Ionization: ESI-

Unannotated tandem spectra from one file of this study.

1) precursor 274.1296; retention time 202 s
274.130	100

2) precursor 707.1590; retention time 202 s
423.022	10
405.012	3
310.970	46
301.141	4
283.130	4
202.079	4
171.078	3
156.895	100
140.900	4
139.892	3
129.067	7
111.045	3

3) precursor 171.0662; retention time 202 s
171.066	67
127.077	100

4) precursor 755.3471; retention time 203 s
755.347	57
422.009	18
421.006	100

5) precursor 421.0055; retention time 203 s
421.006	100
202.079	6

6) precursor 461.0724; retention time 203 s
461.072	100

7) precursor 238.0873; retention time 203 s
238.087	100

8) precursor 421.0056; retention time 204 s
421.006	100
202.079	7

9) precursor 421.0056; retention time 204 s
421.006	100

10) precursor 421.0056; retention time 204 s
421.006	100
264.010	5

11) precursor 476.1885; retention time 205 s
476.188	18
415.196	3
414.196	22
413.193	100
301.140	3

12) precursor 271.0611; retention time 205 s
271.061	100

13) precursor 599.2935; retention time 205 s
599.294	100

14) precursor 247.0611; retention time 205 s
247.061	100

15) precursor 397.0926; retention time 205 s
397.093	100

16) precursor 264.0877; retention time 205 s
264.088	100

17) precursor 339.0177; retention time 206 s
339.018	100

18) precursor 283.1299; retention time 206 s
283.130	100

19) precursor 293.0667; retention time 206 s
293.067	100

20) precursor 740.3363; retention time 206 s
740.336	100
293.067	3
281.103	5

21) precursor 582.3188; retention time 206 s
582.319	100

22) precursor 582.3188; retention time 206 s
582.319	100
513.248	25
496.246	9
209.082	25
123.009	16

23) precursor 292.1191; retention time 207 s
292.119	100

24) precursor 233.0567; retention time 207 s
233.057	100
216.054	51

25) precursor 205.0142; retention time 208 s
205.014	100

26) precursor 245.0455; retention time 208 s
245.045	100
173.061	23

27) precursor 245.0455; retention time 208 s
245.045	100
173.061	22

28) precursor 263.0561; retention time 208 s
263.056	100
258.098	13

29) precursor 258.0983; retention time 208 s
258.098	100

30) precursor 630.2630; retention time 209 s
630.263	100
569.274	4
568.271	20
567.267	69

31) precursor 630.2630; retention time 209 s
630.263	100
567.267	73
283.130	10
202.079	18
171.077	5

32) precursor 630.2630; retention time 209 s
630.263	100
567.267	53

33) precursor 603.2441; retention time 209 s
603.244	100

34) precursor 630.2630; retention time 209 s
567.268	100
283.130	47
202.079	68

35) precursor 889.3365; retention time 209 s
889.337	100

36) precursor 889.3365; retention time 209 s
889.332	5
600.296	4
599.294	57
315.156	9
301.141	100
245.046	64
217.051	5
202.079	6
189.088	10
173.061	7
171.078	15
137.025	5
129.068	12
129.056	5

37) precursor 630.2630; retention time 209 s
567.267	85
283.130	50
202.079	100

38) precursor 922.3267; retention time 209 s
922.327	100
920.331	6
436.181	6
435.177	24
413.088	4

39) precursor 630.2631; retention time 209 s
630.262	100
567.267	59
283.130	9
202.079	11

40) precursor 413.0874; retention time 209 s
413.088	100

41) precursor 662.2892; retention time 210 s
662.289	100
599.294	50
301.141	72
202.079	15

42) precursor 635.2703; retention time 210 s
635.270	100

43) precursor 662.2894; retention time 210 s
662.289	100
602.302	1
601.300	8
600.297	35
599.294	100

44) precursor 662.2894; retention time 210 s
662.289	100
599.294	50
301.141	72
202.079	25

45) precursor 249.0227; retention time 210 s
249.023	100

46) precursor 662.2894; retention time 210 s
662.288	100
301.141	51

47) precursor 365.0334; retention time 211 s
365.033	100

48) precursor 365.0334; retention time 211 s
365.033	56
293.049	37
202.079	23
201.994	100
79.957	53

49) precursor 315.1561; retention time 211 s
315.156	100

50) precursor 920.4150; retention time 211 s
920.415	100

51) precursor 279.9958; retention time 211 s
279.996	100

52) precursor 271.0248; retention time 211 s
271.025	100

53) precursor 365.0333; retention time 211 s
365.034	100
319.029	6
293.049	30
202.079	6
201.994	34

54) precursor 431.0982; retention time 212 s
431.098	100
387.108	35

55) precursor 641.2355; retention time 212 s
641.235	100

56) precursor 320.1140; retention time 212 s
320.114	100

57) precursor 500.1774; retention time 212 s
500.177	100

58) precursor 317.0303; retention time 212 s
317.030	100

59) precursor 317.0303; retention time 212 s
317.030	25
273.040	100

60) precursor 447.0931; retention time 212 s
447.093	100
202.079	5

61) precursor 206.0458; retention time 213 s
206.046	100

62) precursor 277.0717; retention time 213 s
277.072	100

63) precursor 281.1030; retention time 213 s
281.103	100

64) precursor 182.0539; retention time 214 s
182.054	7
180.059	7
179.056	100
177.041	2

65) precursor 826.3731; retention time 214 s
826.372	100
301.141	44
171.077	39
129.067	93

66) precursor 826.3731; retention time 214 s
826.373	28
226.065	3
225.062	42
224.065	1
223.061	13
182.054	3
181.051	25
180.059	7
179.056	100
177.040	2

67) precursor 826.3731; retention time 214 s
826.373	100
301.141	12
189.088	9
171.078	15
129.067	15

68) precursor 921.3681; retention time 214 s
921.368	100

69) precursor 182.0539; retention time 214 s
182.054	100
138.064	79
102.028	24
72.017	30
71.014	38
60.017	24
59.014	44

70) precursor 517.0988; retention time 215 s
517.099	100

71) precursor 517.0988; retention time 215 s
517.099	100
202.079	19

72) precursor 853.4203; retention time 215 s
853.420	100
198.972	1
196.976	26
96.714	23
96.602	50

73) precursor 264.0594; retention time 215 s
264.059	15
263.056	100

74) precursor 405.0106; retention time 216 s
405.011	100
202.079	7

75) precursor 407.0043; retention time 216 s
407.009	100
202.079	4

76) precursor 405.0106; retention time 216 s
405.011	100

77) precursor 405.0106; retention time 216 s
405.011	100
202.079	4

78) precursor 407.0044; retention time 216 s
407.009	100
203.082	1
202.079	7

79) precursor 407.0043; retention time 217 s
407.009	100
252.999	8
251.002	8
202.079	12
173.978	7
171.984	10
108.022	9
79.957	4

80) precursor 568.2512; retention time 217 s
568.251	100

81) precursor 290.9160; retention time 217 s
290.916	38
246.926	29
202.079	13
126.905	100

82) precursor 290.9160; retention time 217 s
290.916	100
246.926	37
202.079	10
126.905	37

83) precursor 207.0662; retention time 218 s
207.066	100

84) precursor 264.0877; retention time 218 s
264.088	100

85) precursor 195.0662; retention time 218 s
195.066	100

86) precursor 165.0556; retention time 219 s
165.056	100
44.998	18

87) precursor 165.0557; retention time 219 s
165.056	100
163.061	8

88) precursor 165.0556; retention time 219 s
165.056	100
44.998	17

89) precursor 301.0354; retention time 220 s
301.036	100
202.079	2

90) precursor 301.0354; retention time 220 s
301.133	7
301.035	100

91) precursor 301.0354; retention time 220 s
301.035	100
